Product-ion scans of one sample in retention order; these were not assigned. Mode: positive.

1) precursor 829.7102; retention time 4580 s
184.0035   100%
185.0970   2%
563.6769   1%
573.5698   2%
601.5166   1%
646.6282   2%
687.9116   2%
688.7041   4%
769.9578   4%
770.6731   4%
771.8008   2%
783.3790   1%
785.3405   1%
811.6974   32%
812.8394   4%

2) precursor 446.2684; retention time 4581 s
264.2237   3%
269.7585   3%
295.2353   2%
308.0660   2%
314.2584   2%
337.8595   2%
342.0397   3%
353.3023   2%
371.3884   2%
384.2247   2%
386.2933   4%
387.2421   2%
388.2581   2%
390.3596   2%
400.4156   3%
403.3926   3%
404.3054   3%
410.4239   3%
411.2498   6%
428.3040   16%
429.4238   22%
430.1291   100%

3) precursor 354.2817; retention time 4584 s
103.0402   100%
175.0753   62%
266.9523   4%
294.1236   1%
336.3007   6%
337.1793   32%

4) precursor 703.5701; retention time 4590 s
184.0092   100%
184.8279   1%
339.3349   5%
340.3250   2%
364.1914   14%
365.3163   12%
390.2928   1%
562.6836   1%
605.6026   1%
609.5276   1%
629.6602   1%
643.5696   2%
645.6480   2%
646.5868   1%
685.4930   25%
686.5974   5%

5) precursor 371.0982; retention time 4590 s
106.0856   1%
116.9672   15%
118.9830   2%
149.0436   3%
159.0139   3%
161.0291   1%
167.0545   1%
192.8962   2%
195.0346   100%
252.9536   2%
268.9476   8%
285.0076   22%
294.9990   2%
299.0591   1%
301.0571   1%
310.9943   9%
329.0049   9%
353.0408   4%
355.0674   21%

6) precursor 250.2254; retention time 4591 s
98.1037   3%
138.1385   100%
140.0926   19%
152.0846   3%
153.0840   27%
154.0885   2%
165.1281   1%
177.1353   2%
178.1461   52%
179.1312   37%
180.0129   1%
190.1258   39%
191.1844   4%
192.2109   6%
193.1286   50%
207.2585   3%
208.1248   3%
215.1546   1%
222.2678   2%
223.0707   2%
232.2264   19%
233.1522   12%

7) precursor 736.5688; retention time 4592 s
124.9991   2%
184.0719   100%
185.0755   26%
186.0761   11%
736.5628   2%

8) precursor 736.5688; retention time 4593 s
184.0180   100%
185.0017   28%
186.0441   12%
373.3714   2%
397.1793   2%
439.4307   11%
480.0267   3%
491.4025   4%
498.3271   2%
519.5598   14%
547.5190   4%
549.3600   2%
551.4799   3%
552.7014   7%
595.5115   3%
663.5615   11%
679.5360   2%
680.5704   2%
700.6528   3%
701.6254   6%
718.7137   21%
719.5789   8%

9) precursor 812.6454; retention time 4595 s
183.9468   100%
185.0098   13%
186.0188   2%
393.7302   1%
467.2710   3%
524.6808   2%
528.4032   1%
539.5596   2%
552.5331   1%
553.5577   2%
627.6141   6%
629.7972   2%
632.7960   1%
671.4811   11%
693.9479   2%
753.5621   6%
754.5428   8%
769.8331   1%
770.7212   2%
793.7524   2%
794.6401   21%
795.6848   8%

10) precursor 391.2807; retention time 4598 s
113.0966   33%
148.9845   89%
166.9610   18%
195.0923   1%
247.1492   2%
254.1562   1%
261.1224   19%
279.0895   100%
279.8555   3%
293.3527   1%
314.1351   2%
331.2323   4%
333.2874   2%
334.3422   3%
355.1894   1%
356.2660   2%
373.3163   9%
374.3646   8%

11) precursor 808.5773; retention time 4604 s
183.9831   100%
184.9601   6%
392.3660   8%
420.3133   3%
535.4227   3%
537.4686   4%
543.3759   3%
552.5679   3%
563.5707   6%
621.4655   3%
625.5377   9%
626.5491   3%
667.5211   9%
679.1729   4%
684.7627   6%
749.3959   45%
750.5178   48%
751.3629   4%
771.5800   3%
773.6724   4%
790.4032   12%
791.5380   10%

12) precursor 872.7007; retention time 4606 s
183.9929   22%
185.0502   4%
210.1394   5%
269.1472   1%
287.2960   3%
313.3209   2%
549.4886   3%
551.5471   24%
573.5886   11%
575.6223   34%
577.5871   13%
599.5262   49%
601.6103   6%
627.6165   3%
687.7971   3%
731.7001   1%
813.8427   1%
814.7627   2%
837.8276   6%
854.8429   12%
855.7668   100%
856.6111   2%

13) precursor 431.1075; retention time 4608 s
98.9836   100%
100.1113   2%
149.0440   2%
151.0739   1%
165.0898   4%
166.0928   2%
167.0532   1%
167.0689   7%
207.0995   1%
208.9514   43%
210.9483   20%
316.9247   2%
318.9189   3%
320.9162   7%
343.0132   5%
359.0256   2%
360.0247   2%
361.0235   13%

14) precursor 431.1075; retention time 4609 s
165.1151   4%
166.0898   5%
167.0469   4%
191.2003   2%
208.9004   9%
210.9005   2%
236.9853   78%
318.8317   56%
319.9684   3%
320.8824   100%
321.8324   4%
340.9829   4%
341.9399   3%
342.9959   29%
343.9888   4%
371.0252   13%
373.3528   3%
375.1183   3%
396.1528   4%
402.4950   3%
413.1152   42%
414.1755   9%

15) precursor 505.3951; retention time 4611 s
251.1305   7%
261.1733   6%
281.1797   7%
283.2480   12%
307.3499   7%
311.1999   8%
323.3922   6%
364.3435   13%
393.3840   13%
411.3736   7%
420.1901   6%
429.2622   9%
445.4259   19%
446.3466   7%
447.3036   20%
448.4947   10%
462.3358   8%
463.2790   8%
470.2848   14%
477.4518   7%
487.5073   100%
488.4149   45%

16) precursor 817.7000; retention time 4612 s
184.0193   100%
184.9807   15%
185.9923   5%
496.5888   1%
600.5414   1%
676.7290   3%
694.6373   2%
759.7007   2%
774.8652   1%
775.6586   3%
798.9641   3%
799.7463   25%
800.7209   5%

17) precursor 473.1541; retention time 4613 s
97.0634   2%
100.1115   3%
103.0749   5%
105.0580   2%
113.0697   2%
116.9672   48%
134.9776   3%
144.0281   2%
167.1510   2%
195.0345   100%
237.0809   10%
286.2124   2%
291.3000   1%
305.0913   8%
319.1104   2%
324.2507   2%
355.9570   2%
361.1539   12%
382.8376   1%
406.7070   1%
415.0747   2%
417.2158   3%

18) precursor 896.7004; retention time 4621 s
184.0301   27%
293.1685   4%
311.2359   8%
313.3233   5%
549.4893   7%
551.5310   100%
574.5604   3%
575.5300   20%
577.6000   11%
597.6761   11%
599.6499   25%
601.5103   12%
623.4768   32%
625.5498   4%
651.6478   6%
711.7612   3%
836.7249   3%
838.6217   3%
861.7509   6%
878.9806   10%
879.8212   92%
880.7222   3%

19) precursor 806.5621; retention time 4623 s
184.0045   100%
392.3752   6%
418.3990   4%
420.4248   3%
507.3653   3%
521.5405   3%
550.6764   8%
561.4792   5%
589.4958   3%
623.5446   8%
664.4938   6%
665.6875   13%
682.7054   32%
683.7577   7%
746.6841   6%
747.5468   34%
748.5427   44%
763.5024   4%
770.5033   4%
788.0465   3%
788.7391   17%
789.7100   6%

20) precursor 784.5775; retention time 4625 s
184.0786   100%
185.0213   5%
186.0649   4%
364.1848   2%
390.2787   2%
483.3836   3%
496.3799   2%
511.4910   5%
525.4749   2%
537.5868   2%
543.9700   2%
579.5538   3%
601.3677   7%
643.6614   8%
666.6265   2%
713.5283   2%
724.7300   9%
725.6531   35%
726.7109   9%
749.6693   5%
766.6930   22%
767.7686   8%

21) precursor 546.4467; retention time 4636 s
123.1150   3%
156.1826   11%
210.1682   6%
241.1450   3%
310.1237   5%
359.2371   4%
430.4813   4%
446.7951   8%
447.4153   100%
448.3006   3%
456.2737   3%
473.4123   3%
474.3655   5%
486.3228   3%
487.3513   6%
488.2605   6%
503.3499   3%
511.3563   4%
512.3988   4%
513.5198   3%
528.3511   53%
529.3710   44%

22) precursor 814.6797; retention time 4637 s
183.9865   100%
184.9528   15%
629.5038   2%
673.5890   9%
754.6488   2%
755.5547   1%
756.6544   2%
771.5239   2%
772.5576   2%
796.6771   29%
797.7194   4%

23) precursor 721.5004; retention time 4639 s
183.9769   100%
185.0973   16%
401.3284   6%
439.1868   6%
497.4731   6%
509.3368   5%
527.0497   5%
535.2336   6%
537.5610   15%
551.6741   9%
580.4735   10%
611.4161   5%
633.6771   5%
647.4773   9%
661.4600   12%
662.6775   11%
663.7164   10%
685.5146   5%
686.4994   5%
691.1438   6%
703.4677   68%
704.4583   12%

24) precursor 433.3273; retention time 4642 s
127.1058   71%
141.1030   61%
149.0343   14%
209.0113   6%
210.9534   8%
239.2050   5%
275.1124   100%
289.1004   84%
293.1051   39%
307.3030   21%
318.9930   8%
320.8854   73%
321.9164   10%
322.8814   56%
323.9479   5%
345.0967   7%
373.1504   8%
375.3710   8%
397.3173   5%
415.3524   30%
416.2817   18%
424.4886   5%

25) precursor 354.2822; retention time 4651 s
103.0610   100%
175.0529   64%
266.9556   5%
336.3336   7%
337.1985   30%

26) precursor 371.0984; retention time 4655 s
106.0860   1%
116.9673   15%
118.9830   2%
149.0438   3%
151.0408   1%
159.0140   3%
161.0289   1%
167.0538   1%
192.8957   2%
195.0346   100%
252.9535   2%
268.9477   7%
283.0465   1%
285.0077   22%
295.0012   1%
299.0574   1%
301.0572   2%
310.9947   9%
329.0047   10%
353.0410   5%
355.0674   23%

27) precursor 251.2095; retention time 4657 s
98.0361   8%
124.1004   10%
138.1526   13%
139.1564   28%
152.1624   9%
153.0614   9%
154.0562   100%
163.1208   7%
179.1414   38%
180.1317   8%
187.1391   8%
191.1646   45%
192.1329   15%
193.0546   28%
194.1726   31%
195.1072   6%
208.1706   15%
209.1224   10%
215.1646   7%
223.1234   8%
233.0831   68%
234.1389   37%

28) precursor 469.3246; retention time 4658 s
171.0514   6%
193.0240   5%
282.2397   9%
285.1903   7%
327.1693   6%
329.2290   25%
330.2497   8%
351.2862   8%
365.2945   7%
369.1651   5%
371.2335   6%
409.2656   23%
410.2300   9%
411.1822   10%
412.2468   8%
415.2220   6%
425.2888   6%
427.4377   8%
433.4752   6%
451.3162   100%
452.3298   33%
461.2780   6%

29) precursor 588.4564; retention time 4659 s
142.1415   33%
295.2088   5%
303.1716   5%
352.3232   8%
384.3905   5%
438.3291   5%
447.3704   9%
448.3638   8%
484.5905   5%
495.4455   7%
510.3626   9%
512.4850   6%
514.2963   5%
528.2871   13%
529.4106   6%
530.4763   20%
545.3831   5%
552.3819   13%
553.4006   15%
570.4549   100%
571.4469   36%
574.4792   6%

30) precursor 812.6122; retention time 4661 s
183.9988   100%
185.0257   10%
186.0584   2%
467.4653   3%
506.2321   2%
539.5267   3%
618.1732   2%
627.5416   6%
628.7783   2%
629.7506   3%
649.6324   2%
671.5505   10%
725.5211   2%
728.7129   2%
752.8815   4%
753.5936   11%
754.6531   14%
769.6091   4%
777.6514   2%
794.0609   5%
794.8086   24%
795.7295   6%

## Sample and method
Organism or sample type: Mus musculus
Study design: Lipidomics of mouse lungs during normal postnatal development, comparing post-natal day 7, day 14 and adult animals. Lipid fractions from a modified Folch extraction were analysed by LC-MS/MS.
Method: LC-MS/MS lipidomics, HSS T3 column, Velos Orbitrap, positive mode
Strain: C57BL/6J
Material: lung
Dataset: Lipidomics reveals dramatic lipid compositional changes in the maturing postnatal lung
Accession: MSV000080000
